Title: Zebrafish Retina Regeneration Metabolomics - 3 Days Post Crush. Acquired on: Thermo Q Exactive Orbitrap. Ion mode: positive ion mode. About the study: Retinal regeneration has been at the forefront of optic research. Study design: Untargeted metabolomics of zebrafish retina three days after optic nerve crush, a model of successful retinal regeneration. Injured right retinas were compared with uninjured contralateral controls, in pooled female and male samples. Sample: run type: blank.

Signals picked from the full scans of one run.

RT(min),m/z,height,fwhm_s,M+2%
10.99,304.894,7.8e4,72,-
11.04,262.923,8.0e4,80,-
11.06,173.081,3.2e5,7,-
11.06,164.143,1.5e5,337,-
11.07,178.159,6.6e4,337,-
11.09,114.092,6.3e6,6,-
11.09,135.102,2.6e6,13,-
11.09,90.977,5.6e5,96,-
11.11,226.951,6.5e5,58,-
11.11,305.912,7.7e4,75,-
11.11,232.917,7.7e4,70,-
11.13,217.107,5.3e6,20,-
11.13,158.964,3.5e5,16,-
11.14,114.092,6.3e6,7,-
11.14,200.974,1.9e5,12,-
11.16,164.930,5.1e5,66,-
11.19,122.097,2.8e6,5,-
11.21,114.092,6.1e6,4,-
11.25,142.948,5.0e5,67,-
11.26,268.962,8.0e4,28,-
11.28,114.092,6.3e6,5,-
11.28,216.923,1.6e5,31,-
11.28,135.003,6.3e4,37,-
11.30,200.974,2.6e5,9,-
11.33,243.942,1.2e5,34,-
11.33,156.948,6.4e4,37,-
11.33,320.933,5.7e4,27,-
11.33,388.022,5.7e4,30,-
11.35,122.097,3.0e6,10,-
11.35,366.040,7.0e4,40,-
11.35,619.527,6.7e4,6,-
11.37,129.988,6.0e4,35,-
11.37,249.907,5.7e4,30,-
11.39,217.107,5.3e6,16,-
11.39,178.993,5.1e5,48,-
11.39,200.975,3.1e5,22,-
11.39,236.998,6.9e4,43,-
11.39,258.933,6.5e4,26,-
11.40,122.097,2.9e6,13,-
11.40,84.081,2.7e6,10,-
